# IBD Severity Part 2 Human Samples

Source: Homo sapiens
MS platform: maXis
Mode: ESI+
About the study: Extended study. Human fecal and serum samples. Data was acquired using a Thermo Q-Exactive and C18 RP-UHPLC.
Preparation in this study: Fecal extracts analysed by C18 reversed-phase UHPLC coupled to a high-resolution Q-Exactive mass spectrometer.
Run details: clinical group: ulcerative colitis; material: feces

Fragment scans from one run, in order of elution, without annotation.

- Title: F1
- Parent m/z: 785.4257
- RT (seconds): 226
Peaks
#1 558.5345 / 100
#2 303.0802 / 93
#3 127.0374 / 83

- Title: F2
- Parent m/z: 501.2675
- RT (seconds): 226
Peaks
#1 499.2507 / 25
#2 499.1334 / 15
#3 498.7491 / 45
#4 498.2475 / 100
#5 453.1145 / 19
#6 400.1344 / 20
#7 365.6509 / 16
#8 184.1070 / 16
#9 133.0845 / 21
#10 89.0616 / 14

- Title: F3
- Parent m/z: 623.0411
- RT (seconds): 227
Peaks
#1 623.0330 / 100
#2 558.0172 / 33
#3 541.0078 / 12
#4 540.0056 / 76
#5 477.9900 / 30
#6 475.9955 / 16
#7 457.9824 / 6
#8 455.9875 / 15
#9 415.9733 / 10
#10 413.9803 / 7
#11 393.9720 / 15
#12 351.9586 / 5
#13 331.9532 / 8
#14 329.9632 / 4

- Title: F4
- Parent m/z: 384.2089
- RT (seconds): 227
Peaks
#1 384.2049 / 100
#2 382.2013 / 5
#3 381.7049 / 5
#4 354.0670 / 5
#5 348.2205 / 5
#6 290.0054 / 6
#7 265.0886 / 5
#8 218.0462 / 5
#9 214.9145 / 5
#10 191.0701 / 6
#11 153.0251 / 5
#12 133.0842 / 4

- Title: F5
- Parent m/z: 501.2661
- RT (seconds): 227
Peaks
#1 499.2529 / 46
#2 498.7540 / 60
#3 498.2473 / 95
#4 340.9666 / 38
#5 157.1302 / 38
#6 133.0849 / 100

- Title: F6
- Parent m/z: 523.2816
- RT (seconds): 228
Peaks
#1 520.7673 / 50
#2 520.2663 / 100
#3 478.0499 / 19
#4 404.0903 / 19
#5 371.0563 / 20
#6 350.1938 / 19
#7 348.0990 / 21

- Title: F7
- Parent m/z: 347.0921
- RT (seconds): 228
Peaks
#1 329.0738 / 5
#2 261.0100 / 5
#3 210.0111 / 5
#4 167.0548 / 4
#5 166.0497 / 31
#6 149.0482 / 13
#7 148.0390 / 100
#8 120.0442 / 26
#9 92.0507 / 6
#10 86.0941 / 5

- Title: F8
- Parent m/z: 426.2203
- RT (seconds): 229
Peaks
#1 426.2140 / 100
#2 424.2124 / 2
#3 424.1500 / 6
#4 423.7133 / 2
#5 423.2009 / 6
#6 407.0962 / 3
#7 406.1408 / 12
#8 389.0831 / 3
#9 388.1299 / 2
#10 244.9280 / 2

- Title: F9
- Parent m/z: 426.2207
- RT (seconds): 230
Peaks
#1 426.2158 / 100
#2 424.1450 / 5
#3 407.1459 / 5
#4 381.3283 / 4
#5 379.1952 / 4
#6 371.8796 / 4
#7 287.0078 / 5
#8 272.1791 / 4
#9 191.1200 / 3
#10 166.0853 / 4

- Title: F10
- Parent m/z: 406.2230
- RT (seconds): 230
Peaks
#1 404.7064 / 9
#2 404.2020 / 22
#3 403.7281 / 8
#4 403.6972 / 8
#5 403.2080 / 9
#6 392.0874 / 100
#7 391.0930 / 9
#8 374.0773 / 73
#9 373.0789 / 14
#10 329.0543 / 8
#11 259.0733 / 7
#12 177.0543 / 8
#13 133.0847 / 8
#14 122.0682 / 7

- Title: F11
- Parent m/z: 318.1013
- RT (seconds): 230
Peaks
#1 301.0825 / 6
#2 283.0706 / 18
#3 255.0795 / 12
#4 199.0854 / 5
#5 171.0916 / 5
#6 165.0522 / 8
#7 136.0382 / 9
#8 124.0485 / 5
#9 123.0440 / 100
#10 108.0436 / 5
#11 91.0557 / 7

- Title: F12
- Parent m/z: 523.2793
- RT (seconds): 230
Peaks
#1 523.2734 / 100
#2 520.7689 / 11
#3 520.2568 / 7
#4 345.1107 / 20
#5 294.1673 / 7
#6 267.1725 / 37
#7 257.0129 / 12
#8 250.1387 / 12
#9 248.1281 / 9
#10 178.0586 / 9
#11 177.1114 / 8
#12 177.0557 / 49
#13 137.0587 / 10
#14 133.0855 / 15

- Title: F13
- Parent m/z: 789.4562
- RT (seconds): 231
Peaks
#1 789.4451 / 100
#2 787.3868 / 6
#3 785.4113 / 12
#4 706.8813 / 5
#5 646.1686 / 7
#6 622.0209 / 7
#7 420.2038 / 5

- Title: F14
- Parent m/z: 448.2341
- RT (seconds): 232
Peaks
#1 448.2281 / 100
#2 445.7208 / 3
#3 445.2186 / 10
#4 429.1656 / 2
#5 385.1061 / 2
#6 359.3278 / 2
#7 359.2529 / 2
#8 307.1000 / 2
#9 208.0605 / 2
#10 180.0671 / 3
#11 133.0815 / 2
#12 111.0449 / 2

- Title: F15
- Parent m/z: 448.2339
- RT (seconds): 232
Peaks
#1 448.2284 / 100
#2 445.2313 / 4
#3 434.0856 / 3
#4 412.2194 / 2
#5 385.0963 / 3
#6 368.1008 / 3
#7 367.0934 / 3
#8 308.9910 / 2
#9 232.0551 / 3
#10 214.0530 / 3
#11 208.0617 / 4
#12 190.0508 / 5
#13 120.0787 / 2

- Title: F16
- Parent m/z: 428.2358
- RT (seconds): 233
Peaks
#1 428.2320 / 100
#2 426.7134 / 5
#3 426.2190 / 6
#4 425.2282 / 8
#5 362.7530 / 4
#6 303.1649 / 3
#7 235.1069 / 3
#8 198.9465 / 3
#9 180.1006 / 5
#10 99.0450 / 5

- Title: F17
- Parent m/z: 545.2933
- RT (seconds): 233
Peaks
#1 545.2853 / 100
#2 542.2747 / 10
#3 524.1546 / 4
#4 482.9998 / 5
#5 467.2005 / 5
#6 465.1923 / 10
#7 331.8890 / 5
#8 327.1971 / 5
#9 283.1829 / 4
#10 239.1417 / 5
#11 217.1093 / 5
#12 177.1122 / 5
#13 133.0858 / 5
#14 89.0596 / 13

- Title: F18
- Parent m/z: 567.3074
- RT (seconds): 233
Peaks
#1 565.7745 / 16
#2 565.2914 / 21
#3 565.1394 / 22
#4 564.7832 / 65
#5 564.2913 / 100
#6 502.8340 / 12
#7 452.2500 / 21
#8 339.1637 / 33
#9 239.0699 / 13
#10 226.9528 / 14
#11 187.1502 / 14
#12 177.1129 / 19
#13 133.0856 / 44
#14 89.0590 / 39

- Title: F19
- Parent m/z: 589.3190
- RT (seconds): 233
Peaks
#1 587.3066 / 72
#2 586.8063 / 39
#3 586.3071 / 100
#4 299.0644 / 18
#5 164.0426 / 18
#6 134.0867 / 19

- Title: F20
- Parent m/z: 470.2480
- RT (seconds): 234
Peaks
#1 470.2424 / 100
#2 468.1437 / 4
#3 467.7519 / 2
#4 467.2359 / 6
#5 451.1360 / 3
#6 450.1308 / 8
#7 449.0721 / 2
#8 432.1153 / 2
#9 361.0959 / 2
#10 350.1502 / 2
#11 317.1146 / 2
#12 132.1004 / 2
#13 99.0422 / 2
#14 87.0448 / 2

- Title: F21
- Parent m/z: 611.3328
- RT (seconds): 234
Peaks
#1 611.3254 / 100
#2 609.8202 / 5
#3 609.3160 / 7
#4 608.8192 / 9
#5 608.3149 / 14
#6 593.3868 / 7
#7 592.3803 / 4
#8 592.1575 / 4
#9 563.1607 / 4
#10 522.5986 / 4
#11 470.2452 / 3
#12 385.2132 / 4
#13 286.1433 / 4
#14 229.1535 / 3

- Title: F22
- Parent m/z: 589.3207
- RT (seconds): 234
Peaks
#1 587.8105 / 19
#2 587.2985 / 29
#3 586.8038 / 70
#4 586.3038 / 100
#5 574.0977 / 16
#6 561.1082 / 15
#7 535.7007 / 17
#8 478.0182 / 14
#9 440.1899 / 14
#10 327.2036 / 16
#11 133.0844 / 25
#12 89.0595 / 33

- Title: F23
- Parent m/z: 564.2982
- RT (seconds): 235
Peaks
#1 564.2914 / 100
#2 561.1757 / 29
#3 383.2592 / 18
#4 375.1942 / 18
#5 315.0799 / 19
#6 314.0649 / 33
#7 284.1775 / 20
#8 253.1542 / 39
#9 236.1233 / 18
#10 133.0835 / 23
#11 111.0422 / 22
#12 89.0584 / 19
#13 87.0422 / 20

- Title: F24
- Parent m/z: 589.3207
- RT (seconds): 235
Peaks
#1 587.7985 / 11
#2 587.3109 / 33
#3 586.8028 / 41
#4 586.3052 / 100
#5 457.1893 / 7
#6 453.2032 / 7
#7 419.2211 / 7
#8 393.2092 / 7
#9 353.9435 / 6
#10 261.1401 / 7
#11 250.0679 / 7
#12 155.0684 / 9
#13 133.0852 / 13
#14 89.0592 / 19

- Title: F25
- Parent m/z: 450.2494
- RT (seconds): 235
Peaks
#1 447.7396 / 76
#2 447.2343 / 100
#3 386.4317 / 53
#4 321.9680 / 53
#5 228.1002 / 62
#6 166.0906 / 69
#7 133.0871 / 55

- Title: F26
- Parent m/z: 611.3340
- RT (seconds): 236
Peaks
#1 611.3263 / 100
#2 609.3189 / 6
#3 609.2205 / 11
#4 608.3069 / 5
#5 593.1310 / 10
#6 592.1386 / 20
#7 500.1280 / 5
#8 155.0675 / 6
#9 133.0827 / 14
#10 89.0578 / 12

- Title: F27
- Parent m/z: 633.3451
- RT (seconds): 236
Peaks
#1 633.3411 / 100
#2 631.3341 / 8
#3 630.8309 / 10
#4 630.3277 / 28
#5 578.0745 / 3
#6 507.6606 / 3
#7 507.2681 / 4
#8 496.5477 / 3
#9 437.2292 / 3
#10 177.1188 / 3
#11 133.0909 / 4
#12 89.0570 / 4

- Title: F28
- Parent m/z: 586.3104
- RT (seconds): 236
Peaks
#1 586.3057 / 100
#2 552.9551 / 11
#3 258.1573 / 13
#4 226.9599 / 13
#5 177.1111 / 15
#6 89.0589 / 17

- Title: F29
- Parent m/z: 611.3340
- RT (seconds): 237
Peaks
#1 611.3270 / 100
#2 609.8214 / 1
#3 609.3098 / 2
#4 608.8190 / 10
#5 608.3934 / 2
#6 608.3139 / 14
#7 600.3256 / 1
#8 593.1305 / 1
#9 331.1746 / 2
#10 303.1705 / 1
#11 177.1110 / 2
#12 135.0724 / 1
#13 133.0884 / 2
#14 89.0592 / 4

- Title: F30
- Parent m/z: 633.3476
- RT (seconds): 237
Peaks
#1 633.3387 / 100
#2 631.8279 / 4
#3 630.8301 / 13
#4 630.3258 / 12
#5 620.2397 / 3
#6 423.0580 / 3
#7 393.0883 / 3
#8 372.9051 / 3
#9 239.1481 / 3

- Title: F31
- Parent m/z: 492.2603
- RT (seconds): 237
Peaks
#1 492.2542 / 100
#2 489.2417 / 5
#3 489.1846 / 2
#4 486.0706 / 2
#5 443.9629 / 2
#6 421.2237 / 3
#7 389.9930 / 3
#8 340.0805 / 3
#9 318.1616 / 2
#10 299.1347 / 3
#11 299.1003 / 2
#12 296.1517 / 2
#13 189.0525 / 3
#14 181.1018 / 2

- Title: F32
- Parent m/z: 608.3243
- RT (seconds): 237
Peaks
#1 608.3175 / 100
#2 592.1443 / 11
#3 498.1860 / 8
#4 415.2178 / 9
#5 331.1779 / 10
#6 306.1626 / 9
#7 303.0803 / 9
#8 287.1612 / 15
#9 249.1243 / 8
#10 217.1071 / 8
#11 177.1193 / 8
#12 153.0196 / 12
#13 133.0859 / 43
#14 89.0601 / 35

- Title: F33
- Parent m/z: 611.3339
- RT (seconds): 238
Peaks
#1 611.3257 / 100
#2 609.8203 / 2
#3 609.3160 / 6
#4 608.8188 / 9
#5 608.3179 / 10
#6 592.1356 / 1
#7 392.0185 / 1
#8 301.1567 / 1
#9 243.1211 / 2
#10 199.0994 / 2
#11 177.1111 / 4
#12 133.0854 / 5
#13 89.0587 / 5
#14 87.0445 / 1

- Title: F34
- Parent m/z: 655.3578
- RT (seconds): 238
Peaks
#1 655.3515 / 100
#2 652.8459 / 3
#3 652.3469 / 14
#4 628.7277 / 3
#5 621.2376 / 3
#6 615.6459 / 3
#7 549.9295 / 3
#8 498.8071 / 3
#9 332.1466 / 3
#10 305.1624 / 3
#11 177.1092 / 5
#12 170.0936 / 3
#13 133.0849 / 6

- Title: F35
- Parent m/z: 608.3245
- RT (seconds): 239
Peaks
#1 608.3161 / 50
#2 605.8629 / 14
#3 491.5319 / 15
#4 430.1068 / 15
#5 377.2924 / 18
#6 287.1515 / 14
#7 244.1223 / 15
#8 210.1187 / 18
#9 199.0988 / 21
#10 177.1116 / 25
#11 155.0703 / 13
#12 133.0848 / 100

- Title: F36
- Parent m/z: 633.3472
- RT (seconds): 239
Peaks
#1 633.3378 / 100
#2 631.8267 / 2
#3 631.3321 / 4
#4 630.8278 / 7
#5 630.3299 / 11
#6 570.2264 / 1
#7 525.2910 / 1
#8 481.2645 / 1
#9 419.2232 / 1
#10 305.1615 / 1
#11 177.1154 / 1
#12 133.0852 / 3
#13 95.0485 / 1
#14 89.0591 / 1

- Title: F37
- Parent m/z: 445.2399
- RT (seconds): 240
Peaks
#1 268.1850 / 6
#2 267.1688 / 52
#3 252.1462 / 5
#4 251.1445 / 23
#5 250.1441 / 100
#6 180.0719 / 4
#7 179.0686 / 11
#8 138.0622 / 9
#9 137.0592 / 82
#10 72.0799 / 11

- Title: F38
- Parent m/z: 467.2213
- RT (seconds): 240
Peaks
#1 467.2147 / 100
#2 440.1791 / 3
#3 438.1679 / 12
#4 430.0589 / 5
#5 421.1546 / 6
#6 420.1537 / 35
#7 402.1481 / 10
#8 393.1606 / 4
#9 392.1574 / 5
#10 322.1266 / 7
#11 244.0975 / 4

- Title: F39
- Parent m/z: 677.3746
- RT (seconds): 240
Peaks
#1 675.3670 / 39
#2 674.8504 / 51
#3 674.3521 / 100
#4 656.1389 / 12
#5 645.6561 / 14
#6 619.3200 / 14
#7 437.2297 / 17
#8 426.1172 / 14
#9 349.1819 / 13
#10 177.1132 / 30
#11 133.0881 / 15

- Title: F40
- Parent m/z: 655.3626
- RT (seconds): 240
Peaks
#1 653.8422 / 21
#2 653.4122 / 21
#3 653.3383 / 61
#4 652.8446 / 100
#5 652.4139 / 81
#6 652.3471 / 91
#7 593.3909 / 46
#8 592.3788 / 31
#9 564.2728 / 16
#10 419.2265 / 25
#11 177.1108 / 55
#12 137.0556 / 24
#13 133.0860 / 34
#14 89.0604 / 35

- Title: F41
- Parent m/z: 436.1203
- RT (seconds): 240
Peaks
#1 419.1069 / 13
#2 418.1031 / 60
#3 402.1021 / 4
#4 401.0953 / 26
#5 400.0934 / 100
#6 372.0995 / 9

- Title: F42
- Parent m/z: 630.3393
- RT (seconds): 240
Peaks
#1 622.8458 / 22
#2 537.0742 / 24
#3 525.2934 / 22
#4 426.1619 / 27
#5 393.2076 / 29
#6 305.1569 / 23
#7 220.1002 / 21
#8 217.1045 / 21
#9 199.0967 / 22
#10 177.1119 / 85
#11 164.0777 / 22
#12 155.0710 / 34
#13 133.0866 / 85
#14 89.0592 / 100

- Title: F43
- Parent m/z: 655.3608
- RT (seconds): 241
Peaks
#1 655.3511 / 100
#2 653.8392 / 2
#3 653.3477 / 5
#4 652.8446 / 9
#5 652.4074 / 5
#6 652.3442 / 15
#7 644.3688 / 1
#8 592.3888 / 2
#9 575.3752 / 1
#10 437.2401 / 1
#11 177.1106 / 2
#12 133.0870 / 4
#13 89.0593 / 2
#14 86.0948 / 1

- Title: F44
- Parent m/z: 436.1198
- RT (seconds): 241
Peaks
#1 419.1032 / 12
#2 418.1040 / 56
#3 401.0949 / 24
#4 400.0929 / 100
#5 398.0750 / 5
#6 372.0986 / 9

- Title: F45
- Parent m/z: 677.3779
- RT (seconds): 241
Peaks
#1 675.3523 / 33
#2 674.8563 / 63
#3 674.3567 / 100
#4 667.3749 / 21
#5 459.2803 / 27
#6 415.2563 / 34
#7 327.1971 / 29
#8 309.1919 / 24
#9 287.1533 / 23
#10 283.1737 / 27
#11 177.1106 / 72
#12 155.0708 / 38
#13 133.0852 / 90
#14 89.0598 / 22

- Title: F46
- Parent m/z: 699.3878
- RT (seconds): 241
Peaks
#1 699.3796 / 100
#2 697.8726 / 5
#3 697.3860 / 13
#4 696.8697 / 8
#5 696.3696 / 26
#6 696.2185 / 3
#7 664.8469 / 3
#8 653.8128 / 3
#9 644.0150 / 16
#10 462.8405 / 3
#11 303.1656 / 4
#12 261.1319 / 5
#13 133.0842 / 5

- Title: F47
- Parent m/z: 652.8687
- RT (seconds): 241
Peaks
#1 650.2908 / 31
#2 644.3589 / 25
#3 633.3423 / 22
#4 592.3832 / 31
#5 567.3143 / 28
#6 562.6112 / 21
#7 538.9364 / 23
#8 437.2336 / 46
#9 359.1992 / 26
#10 349.1826 / 25
#11 327.2090 / 23
#12 177.1140 / 30
#13 139.0754 / 31
#14 133.0863 / 100

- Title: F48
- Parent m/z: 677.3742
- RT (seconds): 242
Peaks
#1 675.3580 / 35
#2 674.8593 / 71
#3 674.3554 / 100
#4 674.1711 / 12
#5 507.2825 / 8
#6 393.2108 / 13
#7 331.1726 / 12
#8 303.1701 / 14
#9 177.1120 / 26
#10 175.0978 / 7
#11 133.0866 / 46
#12 131.0721 / 8
#13 89.0599 / 44
#14 87.0415 / 8

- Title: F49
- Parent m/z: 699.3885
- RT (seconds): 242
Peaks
#1 699.3796 / 100
#2 697.8676 / 7
#3 697.3698 / 8
#4 696.8726 / 15
#5 696.3721 / 14
#6 696.2325 / 5
#7 644.0085 / 15
#8 640.1237 / 5
#9 509.2312 / 5
#10 239.1503 / 6
#11 196.1263 / 5
#12 177.1081 / 7
#13 133.0847 / 16
#14 89.0589 / 10

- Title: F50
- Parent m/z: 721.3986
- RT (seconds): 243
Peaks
#1 721.3920 / 100
#2 719.3943 / 6
#3 718.8936 / 15
#4 718.3818 / 16
#5 710.3964 / 3
#6 695.0024 / 3
#7 580.8248 / 3
#8 299.1357 / 3
#9 177.1118 / 6
#10 133.0862 / 4
#11 89.0588 / 4

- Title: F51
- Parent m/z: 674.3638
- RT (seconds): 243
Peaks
#1 674.3573 / 100
#2 672.3033 / 11
#3 654.1640 / 6
#4 507.2779 / 6
#5 481.2589 / 9
#6 349.1902 / 7
#7 331.1750 / 7
#8 287.1528 / 7
#9 261.1306 / 10
#10 177.1132 / 10
#11 175.0964 / 6
#12 133.0843 / 23
#13 111.0416 / 5
#14 89.0598 / 12

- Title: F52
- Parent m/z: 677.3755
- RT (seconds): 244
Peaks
#1 677.3657 / 100
#2 675.8686 / 2
#3 675.3580 / 3
#4 674.8583 / 11
#5 674.3555 / 8
#6 419.2224 / 2
#7 375.1954 / 2
#8 287.1456 / 3
#9 195.1268 / 2
#10 177.1133 / 7
#11 137.0603 / 2
#12 133.0854 / 15
#13 89.0596 / 6
#14 87.0468 / 2

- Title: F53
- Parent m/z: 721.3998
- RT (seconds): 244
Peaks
#1 721.3922 / 100
#2 719.3683 / 9
#3 718.8768 / 18
#4 718.3777 / 10
#5 710.9041 / 5
#6 710.4103 / 3
#7 419.2326 / 3
#8 393.2100 / 3
#9 327.1985 / 4
#10 303.1709 / 4
#11 221.1418 / 3
#12 178.9955 / 3
#13 133.0876 / 5
#14 89.0604 / 6

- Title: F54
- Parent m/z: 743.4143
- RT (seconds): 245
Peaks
#1 743.4071 / 100
#2 741.3786 / 7
#3 740.9014 / 14
#4 740.3992 / 14
#5 725.2426 / 4
#6 647.9600 / 5
#7 589.7748 / 5
#8 512.2741 / 6
#9 133.0861 / 7

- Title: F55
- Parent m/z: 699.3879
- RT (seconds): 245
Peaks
#1 697.8737 / 15
#2 697.3769 / 43
#3 696.8719 / 85
#4 696.3657 / 99
#5 688.3906 / 21
#6 644.0034 / 22
#7 419.2293 / 15
#8 305.1623 / 14
#9 243.1198 / 24
#10 177.1077 / 25
#11 155.0701 / 17
#12 133.0862 / 100
#13 89.0591 / 40
#14 87.0452 / 23

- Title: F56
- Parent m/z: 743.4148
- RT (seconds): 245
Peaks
#1 741.3941 / 42
#2 740.8913 / 32
#3 740.4056 / 87
#4 702.8817 / 33
#5 644.0056 / 37
#6 616.7995 / 32
#7 507.2809 / 29
#8 440.9582 / 32
#9 243.1543 / 33
#10 177.1148 / 45
#11 133.0871 / 100
#12 89.0599 / 39

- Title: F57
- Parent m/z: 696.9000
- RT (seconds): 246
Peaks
#1 463.2488 / 24
#2 419.2278 / 29
#3 331.1724 / 26
#4 327.2050 / 20
#5 287.1524 / 41
#6 243.1268 / 25
#7 239.1504 / 45
#8 199.0940 / 22
#9 177.1108 / 93
#10 175.0968 / 45
#11 134.0858 / 23
#12 133.0839 / 100
#13 131.0721 / 23
#14 89.0598 / 46

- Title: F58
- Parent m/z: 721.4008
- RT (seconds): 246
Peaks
#1 721.3914 / 100
#2 719.8790 / 2
#3 719.3826 / 4
#4 718.8806 / 9
#5 718.3837 / 12
#6 481.2599 / 1
#7 376.2137 / 2
#8 371.2273 / 2
#9 305.1570 / 2
#10 265.1619 / 2
#11 177.1104 / 5
#12 166.0880 / 2
#13 133.0859 / 15
#14 89.0592 / 4

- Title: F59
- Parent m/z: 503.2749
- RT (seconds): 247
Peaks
#1 501.5915 / 92
#2 501.2567 / 100
#3 483.8316 / 15
#4 437.2330 / 31
#5 410.9066 / 18
#6 349.1800 / 15
#7 343.0771 / 16
#8 261.1302 / 18
#9 180.1025 / 18
#10 173.0786 / 16
#11 133.0848 / 18
#12 127.0818 / 15
#13 111.0721 / 15
#14 89.0611 / 21

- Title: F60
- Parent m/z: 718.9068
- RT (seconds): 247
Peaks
#1 622.0236 / 26
#2 604.7407 / 27
#3 415.2498 / 24
#4 371.2249 / 29
#5 331.1727 / 31
#6 327.2085 / 42
#7 321.1429 / 23
#8 287.1474 / 34
#9 177.1097 / 37
#10 175.0991 / 23
#11 151.0968 / 35
#12 134.0895 / 55
#13 133.0854 / 100
#14 89.0577 / 71

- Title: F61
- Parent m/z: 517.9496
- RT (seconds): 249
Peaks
#1 516.2688 / 50
#2 515.9348 / 100
#3 515.2739 / 27
#4 501.5887 / 18
#5 437.2313 / 23
#6 393.2119 / 25
#7 389.0724 / 21
#8 349.1807 / 26
#9 298.8589 / 20
#10 261.1280 / 22
#11 242.0645 / 19
#12 180.1033 / 19
#13 89.0591 / 28

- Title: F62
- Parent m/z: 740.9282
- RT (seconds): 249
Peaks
#1 644.0245 / 28
#2 525.2881 / 26
#3 463.2549 / 29
#4 459.2761 / 19
#5 419.2276 / 28
#6 371.2316 / 26
#7 303.1675 / 26
#8 283.1737 / 36
#9 221.1399 / 22
#10 177.1115 / 35
#11 175.0952 / 28
#12 173.0779 / 22
#13 133.0852 / 100
#14 89.0584 / 78

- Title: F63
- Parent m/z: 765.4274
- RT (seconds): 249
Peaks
#1 765.4184 / 100
#2 763.9192 / 3
#3 763.4181 / 3
#4 762.9073 / 7
#5 762.4099 / 14
#6 754.4272 / 6
#7 644.0232 / 10
#8 503.3185 / 2
#9 287.1456 / 3
#10 177.1120 / 8
#11 175.0927 / 2
#12 134.0930 / 3
#13 133.0854 / 12
#14 89.0598 / 8

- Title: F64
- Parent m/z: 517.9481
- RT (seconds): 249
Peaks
#1 516.2681 / 56
#2 515.9364 / 100
#3 515.2634 / 15
#4 481.2577 / 29
#5 430.1875 / 15
#6 385.0150 / 15
#7 383.9319 / 16
#8 349.1841 / 28
#9 324.1077 / 19
#10 299.0861 / 15
#11 177.1103 / 21
#12 133.0845 / 33
#13 90.0719 / 15
#14 89.0603 / 29

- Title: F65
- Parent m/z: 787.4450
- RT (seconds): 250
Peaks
#1 785.9342 / 18
#2 785.4176 / 33
#3 784.9349 / 100
#4 784.4236 / 78
#5 777.2078 / 16
#6 776.9440 / 34
#7 651.9876 / 18
#8 622.0378 / 17
#9 592.1271 / 21
#10 393.2106 / 19
#11 177.1114 / 32
#12 133.0861 / 25
#13 131.0726 / 23
#14 89.0582 / 26

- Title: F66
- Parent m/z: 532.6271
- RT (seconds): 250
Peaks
#1 530.9452 / 99
#2 530.6101 / 100
#3 522.8102 / 24
#4 517.1644 / 19
#5 505.0895 / 17
#6 481.2561 / 15
#7 437.2339 / 23
#8 414.0535 / 16
#9 393.2112 / 40
#10 377.9797 / 14
#11 370.2881 / 16
#12 177.1150 / 18
#13 133.0870 / 24
#14 89.0600 / 25

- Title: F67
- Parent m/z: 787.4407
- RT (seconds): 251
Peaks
#1 787.4308 / 100
#2 785.4323 / 8
#3 784.9258 / 17
#4 784.4212 / 16
#5 776.4405 / 2
#6 676.9614 / 2
#7 668.0504 / 2
#8 644.0141 / 4
#9 631.7936 / 2
#10 463.2511 / 2
#11 327.2072 / 3
#12 134.0857 / 4
#13 133.0854 / 6
#14 89.0581 / 5

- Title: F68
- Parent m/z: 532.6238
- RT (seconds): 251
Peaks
#1 530.9403 / 100
#2 530.6116 / 75
#3 525.2833 / 15
#4 518.1196 / 15
#5 481.2562 / 15
#6 469.1201 / 11
#7 437.2322 / 17
#8 397.2354 / 16
#9 349.1823 / 28
#10 261.1302 / 22
#11 217.1091 / 11
#12 161.0699 / 14
#13 133.0832 / 16
#14 89.0586 / 20

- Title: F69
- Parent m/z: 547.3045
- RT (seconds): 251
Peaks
#1 545.7275 / 13
#2 545.6215 / 100
#3 545.2844 / 90
#4 545.1978 / 15
#5 528.1177 / 15
#6 486.9757 / 14
#7 486.1693 / 16
#8 482.2663 / 19
#9 481.2626 / 26
#10 460.4348 / 16
#11 393.2031 / 15
#12 305.1576 / 14
#13 221.1390 / 15

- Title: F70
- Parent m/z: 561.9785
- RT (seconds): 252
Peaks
#1 560.3950 / 56
#2 560.2996 / 84
#3 559.9567 / 100
#4 538.2647 / 18
#5 526.7791 / 57
#6 512.5858 / 22
#7 401.1245 / 23
#8 360.1635 / 18
#9 349.1848 / 28
#10 305.1520 / 24
#11 177.1149 / 19
#12 144.0789 / 28
#13 133.0843 / 40
#14 89.0574 / 30

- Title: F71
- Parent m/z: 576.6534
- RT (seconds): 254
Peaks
#1 575.1402 / 13
#2 574.9672 / 100
#3 574.6346 / 70
#4 574.1460 / 15
#5 530.4653 / 14
#6 457.7716 / 12
#7 331.1964 / 16
#8 195.0629 / 16
#9 133.0851 / 31
#10 89.0591 / 21

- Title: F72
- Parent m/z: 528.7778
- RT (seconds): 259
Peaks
#1 528.7728 / 100
#2 527.2729 / 6
#3 527.2388 / 3
#4 520.2668 / 5
#5 519.7693 / 4
#6 512.2783 / 3
#7 458.2103 / 3
#8 457.2066 / 10
#9 444.1926 / 3
#10 430.7435 / 3
#11 324.8888 / 5
#12 116.0688 / 4

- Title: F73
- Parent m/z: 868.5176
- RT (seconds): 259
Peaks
#1 868.5093 / 100
#2 800.8859 / 4
#3 599.4781 / 4
#4 337.1675 / 4

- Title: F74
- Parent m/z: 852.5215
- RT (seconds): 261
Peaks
#1 852.5098 / 100
#2 648.5016 / 2
#3 177.1119 / 2

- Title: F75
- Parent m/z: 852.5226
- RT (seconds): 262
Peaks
#1 705.0108 / 48
#2 622.0453 / 100
#3 589.2144 / 47
#4 469.0603 / 63
#5 355.0471 / 45
#6 244.0627 / 47
#7 80.9526 / 50

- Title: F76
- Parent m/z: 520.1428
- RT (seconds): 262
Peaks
#1 504.1247 / 6
#2 503.1310 / 27
#3 502.1249 / 84
#4 500.1148 / 4
#5 486.1112 / 9
#6 485.1188 / 21
#7 484.1153 / 100
#8 468.1129 / 5
#9 467.1080 / 11
#10 466.1000 / 28
#11 351.0977 / 4
#12 309.0966 / 5

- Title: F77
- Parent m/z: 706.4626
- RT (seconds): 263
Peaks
#1 706.4525 / 100
#2 670.6790 / 2
#3 645.0200 / 2
#4 644.0084 / 4
#5 448.0692 / 2
#6 300.9124 / 2

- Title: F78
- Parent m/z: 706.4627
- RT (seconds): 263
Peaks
#1 706.4553 / 100
#2 644.0169 / 6
#3 619.1302 / 4
#4 546.0745 / 4
#5 310.1192 / 6

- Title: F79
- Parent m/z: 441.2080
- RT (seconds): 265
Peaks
#1 265.1524 / 8
#2 178.0588 / 12
#3 177.0545 / 100
#4 146.0328 / 5
#5 145.0285 / 47
#6 117.0346 / 9

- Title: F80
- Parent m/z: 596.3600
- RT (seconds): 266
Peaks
#1 596.3541 / 29
#2 594.3311 / 8
#3 593.3270 / 27
#4 471.2678 / 28
#5 470.2651 / 100
#6 469.2484 / 10
#7 468.2467 / 9
#8 346.1817 / 15
#9 345.1765 / 77
#10 344.1693 / 73
#11 343.1657 / 32

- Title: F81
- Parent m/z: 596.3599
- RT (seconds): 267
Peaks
#1 596.3526 / 23
#2 593.3245 / 6
#3 472.2707 / 7
#4 471.2681 / 35
#5 470.2650 / 100
#6 346.1824 / 12
#7 345.1798 / 66
#8 344.1704 / 21
#9 343.1667 / 7
#10 180.1032 / 4

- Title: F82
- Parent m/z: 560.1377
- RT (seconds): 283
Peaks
#1 543.1180 / 30
#2 542.1199 / 67
#3 526.1229 / 8
#4 525.1124 / 20
#5 524.1099 / 100
#6 506.1026 / 43
#7 373.0749 / 6
#8 357.1967 / 6
#9 310.9022 / 6
#10 298.1732 / 6
#11 188.1012 / 8
#12 133.0865 / 6
#13 102.0695 / 7
#14 89.0607 / 13

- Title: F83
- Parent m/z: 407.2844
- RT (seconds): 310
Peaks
#1 354.2502 / 26
#2 353.2479 / 100
#3 335.2375 / 42
#4 308.2458 / 23
#5 307.2418 / 92
#6 243.1374 / 98
#7 225.1634 / 27
#8 213.1640 / 77
#9 199.1473 / 35
#10 197.1317 / 46
#11 159.1167 / 28
#12 157.1004 / 26
#13 147.1165 / 26
#14 145.1011 / 32

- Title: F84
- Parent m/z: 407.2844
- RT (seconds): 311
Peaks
#1 353.2471 / 90
#2 335.2371 / 29
#3 307.2412 / 83
#4 243.1379 / 100
#5 225.1639 / 29
#6 213.1633 / 71
#7 211.1475 / 24
#8 199.1480 / 36
#9 197.1326 / 53
#10 171.1167 / 25
#11 159.1169 / 35
#12 157.1006 / 29
#13 147.1167 / 29
#14 145.1010 / 40

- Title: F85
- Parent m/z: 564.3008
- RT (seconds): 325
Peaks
#1 561.3363 / 62
#2 547.2996 / 81
#3 546.2886 / 100
#4 546.1161 / 48
#5 528.2770 / 56
#6 510.1076 / 53
#7 484.5531 / 53

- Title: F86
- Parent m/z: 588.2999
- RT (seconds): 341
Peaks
#1 586.2681 / 23
#2 554.2900 / 18
#3 553.2748 / 59
#4 552.2688 / 100
#5 534.2510 / 29
#6 532.2753 / 21
#7 350.1173 / 15
#8 337.2464 / 16
#9 305.9147 / 14
#10 290.2059 / 14
#11 274.9438 / 15
#12 254.0375 / 19
#13 213.1677 / 15
#14 201.1711 / 13

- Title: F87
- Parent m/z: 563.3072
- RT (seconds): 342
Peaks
#1 563.3010 / 13
#2 554.2947 / 7
#3 548.2997 / 8
#4 546.2526 / 6
#5 545.7906 / 6
#6 526.3170 / 6
#7 509.3106 / 7
#8 508.3064 / 17
#9 492.3023 / 8
#10 491.2979 / 37
#11 490.2950 / 100
#12 338.2568 / 6
#13 337.2518 / 26
#14 319.2412 / 6

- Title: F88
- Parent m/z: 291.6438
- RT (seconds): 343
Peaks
#1 283.1383 / 47
#2 274.1305 / 51
#3 265.1242 / 47
#4 244.0604 / 44
#5 228.0178 / 50
#6 210.0072 / 51
#7 159.1171 / 45
#8 145.1010 / 74
#9 133.1002 / 50
#10 119.0853 / 82
#11 107.0856 / 91
#12 105.0690 / 100
#13 95.0853 / 82
#14 81.0691 / 55

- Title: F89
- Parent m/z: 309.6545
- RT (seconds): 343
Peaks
#1 301.1473 / 21
#2 294.1010 / 30
#3 292.1416 / 100
#4 283.1369 / 50
#5 274.1303 / 59
#6 265.1226 / 48
#7 159.1155 / 35
#8 131.0863 / 28
#9 119.0839 / 21
#10 109.1006 / 21
#11 107.0853 / 38
#12 105.0694 / 49
#13 93.0708 / 35
#14 91.0536 / 30

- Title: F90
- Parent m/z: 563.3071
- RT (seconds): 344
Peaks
#1 563.2988 / 7
#2 554.7958 / 5
#3 554.2949 / 8
#4 548.2974 / 8
#5 546.2524 / 6
#6 526.3135 / 6
#7 509.3097 / 6
#8 508.3066 / 18
#9 492.2993 / 6
#10 491.2968 / 32
#11 490.2951 / 100
#12 338.2566 / 9
#13 337.2516 / 29
#14 319.2443 / 7

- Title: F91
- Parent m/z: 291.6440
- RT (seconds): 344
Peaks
#1 283.1369 / 42
#2 274.1304 / 34
#3 228.0173 / 43
#4 199.1468 / 44
#5 159.1156 / 92
#6 145.1027 / 54
#7 133.1006 / 35
#8 121.1012 / 36
#9 119.0844 / 82
#10 107.0858 / 69
#11 105.0693 / 100
#12 95.0865 / 50
#13 93.0687 / 50
#14 81.0687 / 35
